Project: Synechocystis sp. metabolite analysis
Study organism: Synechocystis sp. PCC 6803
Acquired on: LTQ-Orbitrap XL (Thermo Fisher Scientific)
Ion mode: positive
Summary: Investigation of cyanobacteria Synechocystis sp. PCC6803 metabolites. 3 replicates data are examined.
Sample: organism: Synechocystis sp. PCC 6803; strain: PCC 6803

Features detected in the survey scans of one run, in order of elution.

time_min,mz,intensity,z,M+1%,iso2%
10.99,478.222,4.1e4,-,-,-
11.04,1133.374,2.2e5,1,45,-
11.04,589.172,1.0e5,-,-,-
11.04,1361.261,9.6e4,-,-,-
11.04,1416.467,9.5e4,1,77,-
11.04,153.054,9.2e4,-,-,-
11.04,285.107,8.1e4,-,-,-
11.04,1384.788,8.0e4,1,82,44
11.04,284.074,7.5e4,-,-,-
11.04,284.121,6.9e4,-,-,-
11.04,284.070,5.8e4,-,-,-
11.04,150.060,4.9e4,-,-,-
11.04,284.131,4.7e4,-,-,-
11.04,376.026,3.4e4,-,-,-
11.04,971.394,3.3e4,-,-,-
11.08,237.087,1.3e5,-,-,-
11.13,535.270,5.4e4,-,-,-
11.13,215.139,4.8e4,-,-,-
11.13,386.051,3.8e4,-,-,-
11.13,552.355,3.6e4,-,-,-
11.13,1846.003,3.3e4,1,86,-
11.17,586.969,9.3e4,-,-,-
11.17,1128.573,7.4e4,1,79,-
11.17,150.061,4.9e4,-,-,-
11.22,180.033,1.1e5,-,-,-
11.22,1080.552,7.1e4,-,-,-
11.22,378.043,6.1e4,-,-,-
11.22,1156.568,5.8e4,1,79,-
11.22,1148.761,5.6e4,1,23,-
11.22,1062.674,4.2e4,-,-,-
11.27,393.646,4.6e4,-,-,-
11.27,710.284,4.3e4,-,-,-
11.27,246.091,4.2e4,-,-,-
11.27,157.133,3.4e4,-,-,-
11.32,688.302,1.6e5,1,28,-
11.32,421.095,9.5e4,-,-,-
11.32,1715.949,7.7e4,-,-,-
11.32,189.497,6.0e4,-,-,-
11.32,862.470,5.9e4,-,-,-
11.32,942.527,5.0e4,1,52,-
11.32,548.603,4.8e4,-,-,-
11.32,189.329,4.3e4,-,-,-
11.32,1714.949,3.9e4,-,-,-
11.37,852.733,2.0e5,2,64,-
11.37,852.983,1.9e5,-,-,-
11.37,551.351,1.3e5,2,72,-
11.37,1217.805,1.1e5,1,107,-
11.37,198.062,9.0e4,-,-,-
11.37,852.482,8.9e4,1,80,-
11.37,416.140,7.9e4,1,13,-
11.37,1133.742,6.1e4,-,-,-
11.37,1063.009,4.7e4,-,-,-
11.37,866.212,3.8e4,-,-,-
11.37,384.089,3.4e4,-,-,-
11.37,1231.820,3.4e4,-,-,-
11.43,1706.964,1.1e5,-,-,-
11.43,214.057,1.0e5,-,-,-
11.43,189.385,9.6e4,-,-,-
11.43,189.441,9.5e4,-,-,-
11.43,172.144,6.5e4,-,-,-
11.43,862.219,4.6e4,2,80,-
11.43,579.270,3.8e4,-,-,-
11.43,182.129,3.8e4,-,-,-
11.48,1147.757,1.6e5,-,-,-
11.48,344.091,9.0e4,-,-,-
11.48,182.067,8.2e4,-,-,-
11.48,415.699,7.0e4,-,-,-
11.48,886.501,6.4e4,1,53,-
11.48,316.198,6.0e4,-,-,-
11.48,411.454,5.4e4,-,-,-
11.48,1196.029,5.1e4,3,109,-
11.48,1715.448,5.0e4,1,73,-
11.48,1058.510,4.6e4,2,124,-
11.48,216.049,4.1e4,-,-,-
11.48,279.134,4.0e4,-,-,-
11.48,535.604,3.8e4,-,-,-
11.48,894.907,3.5e4,-,-,-
11.48,1143.634,3.4e4,3,220,-
11.48,1716.952,3.4e4,-,-,-
11.53,519.180,2.2e5,1,20,-
11.53,1218.306,1.5e5,2,80,-
11.53,1100.542,1.2e5,1,51,-
11.53,221.092,7.8e4,-,-,-
11.53,1219.780,5.8e4,-,-,-
11.53,614.277,5.2e4,-,-,-
11.53,1030.432,4.7e4,1,36,-
11.53,1226.318,4.4e4,2,107,-
11.53,1253.531,4.3e4,1,66,-
11.53,369.103,3.7e4,-,-,-
11.53,516.192,3.6e4,-,-,-
11.53,249.102,3.5e4,-,-,-
11.53,1062.339,3.5e4,-,-,-
11.53,1710.974,3.3e4,1,40,-
11.58,418.004,1.9e5,-,-,-
11.58,415.448,1.4e5,-,-,-
11.58,213.123,1.2e5,-,-,-
11.58,856.491,4.7e4,-,-,-
11.58,486.182,4.3e4,-,-,-
11.58,309.131,3.5e4,-,-,-
11.64,420.020,1.3e5,-,-,-
